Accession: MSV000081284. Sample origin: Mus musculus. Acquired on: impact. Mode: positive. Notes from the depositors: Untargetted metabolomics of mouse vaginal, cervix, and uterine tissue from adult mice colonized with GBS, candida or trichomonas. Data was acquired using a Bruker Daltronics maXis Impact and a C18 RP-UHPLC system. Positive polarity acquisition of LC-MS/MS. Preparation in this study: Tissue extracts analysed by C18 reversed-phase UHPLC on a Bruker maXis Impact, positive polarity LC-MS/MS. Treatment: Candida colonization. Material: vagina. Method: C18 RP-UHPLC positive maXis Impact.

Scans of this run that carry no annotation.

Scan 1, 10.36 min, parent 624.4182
477.9825,4 | 539.9980,11 | 558.0126,5 | 622.0210,100 | 624.4166,3

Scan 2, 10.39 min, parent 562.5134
226.9489,4 | 252.2654,11 | 262.2488,16 | 263.2531,5 | 264.2645,100 | 265.2674,26 | 282.2743,19 | 544.5064,5 | 559.5128,4 | 560.5115,4

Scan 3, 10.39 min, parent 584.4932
90.9766,2 | 158.9599,3 | 226.9508,3 | 252.2613,2 | 264.2651,18 | 265.2702,3 | 282.2753,4 | 518.3162,2 | 584.4943,100

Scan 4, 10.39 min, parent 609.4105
129.9852,3 | 264.2664,6 | 265.9600,3 | 606.5340,5 | 609.4059,100

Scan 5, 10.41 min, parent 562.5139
252.2652,12 | 262.2496,3 | 264.2647,100 | 265.2687,23 | 282.2747,17 | 283.2782,5 | 544.5029,4

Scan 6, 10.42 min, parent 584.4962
158.9634,2 | 226.9476,3 | 236.2334,2 | 252.2621,2 | 264.2643,4 | 265.2677,2 | 282.2766,3 | 558.0186,2 | 582.4163,2 | 584.4955,100

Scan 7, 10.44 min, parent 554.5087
142.9378,4 | 252.2657,26 | 253.2704,5 | 264.2648,100 | 265.2677,19 | 282.2750,16 | 283.2791,4 | 506.4847,3 | 518.4897,6 | 536.4987,3

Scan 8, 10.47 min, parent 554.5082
252.2651,26 | 253.2673,5 | 264.2654,100 | 265.2700,23 | 282.2765,16 | 518.4886,4

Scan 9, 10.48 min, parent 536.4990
252.2672,32 | 253.2687,9 | 262.2479,5 | 264.2650,100 | 265.2691,31 | 282.2746,17 | 283.2778,5

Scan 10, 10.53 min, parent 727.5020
226.9480,3 | 685.4344,6 | 727.5012,100

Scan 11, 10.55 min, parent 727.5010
158.9627,4 | 184.0699,4 | 216.9158,4 | 218.9145,3 | 226.9484,6 | 706.7920,3 | 727.5032,100

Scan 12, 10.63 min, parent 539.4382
129.9866,5 | 536.3323,5 | 536.5637,4 | 536.6091,14 | 537.3341,5 | 537.6063,9 | 539.4363,100

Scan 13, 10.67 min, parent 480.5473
83.0872,5 | 478.5316,14 | 480.5448,100

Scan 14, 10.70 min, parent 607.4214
129.9852,6 | 158.9613,5 | 226.9485,11 | 536.3317,4 | 539.4343,100 | 540.4390,35 | 541.4371,7

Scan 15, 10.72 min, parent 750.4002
361.2668,6 | 709.2543,3 | 709.3740,100 | 710.3751,57 | 711.3728,50 | 712.3748,21

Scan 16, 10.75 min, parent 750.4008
361.2679,4 | 709.3738,100 | 710.3781,48 | 711.3743,47 | 712.3756,21 | 713.3798,4

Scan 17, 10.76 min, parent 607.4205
129.9864,8 | 158.9631,7 | 200.9498,11 | 226.9488,18 | 265.9591,21 | 536.3293,11 | 537.3256,4 | 539.4351,100 | 540.4413,29 | 541.4410,7 | 605.6473,4

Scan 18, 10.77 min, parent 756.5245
184.0702,57 | 216.9213,8 | 226.9483,13 | 265.9609,5 | 352.8016,5 | 352.8925,7 | 362.2793,5 | 565.4604,5 | 711.3757,15 | 712.3764,100 | 713.3781,35 | 714.3945,5 | 754.5042,5 | 756.5234,91

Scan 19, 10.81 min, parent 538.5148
129.9866,3 | 252.2655,11 | 264.2657,100 | 265.2680,21 | 282.2758,17 | 283.2796,4 | 520.5054,3 | 536.6062,4

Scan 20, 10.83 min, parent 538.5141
252.2649,12 | 264.2653,100 | 265.2682,19 | 282.2767,18 | 283.2787,4 | 520.5023,3

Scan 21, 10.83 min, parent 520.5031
252.2634,12 | 264.2650,100 | 265.2673,17 | 282.2766,19 | 283.2794,3

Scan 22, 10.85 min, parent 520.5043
158.9643,4 | 252.2645,11 | 253.2703,4 | 264.2657,100 | 265.2679,24 | 282.2751,15 | 283.2784,5

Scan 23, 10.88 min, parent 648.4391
586.5046,4 | 587.5097,4 | 645.4910,3 | 648.4388,100

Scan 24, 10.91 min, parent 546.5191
226.9484,4 | 252.2657,11 | 262.2505,4 | 264.2658,100 | 265.2692,20 | 282.2780,14 | 283.2798,4 | 529.5095,4 | 546.5184,6

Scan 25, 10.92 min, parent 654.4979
158.9629,6 | 216.9179,4 | 226.9476,10 | 586.5137,100 | 587.5156,39 | 588.5184,4

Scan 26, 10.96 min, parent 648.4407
226.9513,4 | 645.9181,2 | 648.4379,100

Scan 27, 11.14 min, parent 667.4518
90.9753,8 | 129.9855,5 | 158.9625,31 | 197.9736,5 | 226.9491,68 | 265.9583,10 | 294.9329,4 | 667.4498,100

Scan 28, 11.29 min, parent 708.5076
129.9853,11 | 226.9512,10 | 265.9650,12 | 439.1982,14 | 495.2625,65 | 496.2680,23 | 551.3270,84 | 552.3265,32 | 607.3859,100 | 608.3911,45 | 609.3987,9 | 663.4504,91 | 664.4529,44 | 665.4595,13

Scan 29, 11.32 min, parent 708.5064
226.9485,10 | 265.9615,11 | 311.2933,6 | 439.2032,6 | 495.2625,68 | 496.2630,18 | 551.3286,88 | 552.3275,32 | 607.3875,100 | 608.3917,45 | 609.3997,7 | 663.4485,98 | 664.4506,43 | 665.4555,12

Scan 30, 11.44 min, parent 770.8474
129.9867,4 | 158.9636,11 | 164.0053,4 | 184.0732,3 | 226.9497,100 | 227.9530,6 | 265.9589,5 | 294.9377,6 | 362.9237,24 | 430.9144,11 | 567.4739,6 | 626.5125,3 | 629.4874,4 | 727.4708,5

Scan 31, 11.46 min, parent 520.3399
90.9780,4 | 158.9628,5 | 517.3697,4 | 518.5700,4 | 520.3367,100

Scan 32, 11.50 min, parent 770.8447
90.9771,5 | 129.9865,4 | 158.9638,15 | 164.0081,4 | 184.0734,5 | 226.9498,100 | 227.9530,4 | 265.9598,11 | 294.9384,7 | 362.9230,20 | 385.2677,4 | 430.9114,14 | 498.8930,3 | 727.4637,3

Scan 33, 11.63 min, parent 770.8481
90.9780,4 | 158.9623,19 | 226.9495,100 | 265.9597,7 | 294.9389,8 | 362.9256,27 | 430.9067,11 | 727.4639,5

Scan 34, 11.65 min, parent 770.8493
90.9762,4 | 129.9885,4 | 158.9639,17 | 226.9505,100 | 227.9512,5 | 265.9603,8 | 294.9356,12 | 362.9232,26 | 430.9138,14 | 727.4577,4

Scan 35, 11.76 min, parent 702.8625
90.9777,6 | 129.9874,4 | 158.9635,21 | 226.9501,100 | 227.9527,5 | 265.9609,4 | 294.9357,5 | 362.9229,16 | 430.9109,5

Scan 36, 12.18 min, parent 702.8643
90.9781,7 | 158.9639,21 | 184.0727,3 | 226.9506,100 | 227.9532,3 | 294.9376,5 | 362.9256,18 | 430.9120,8
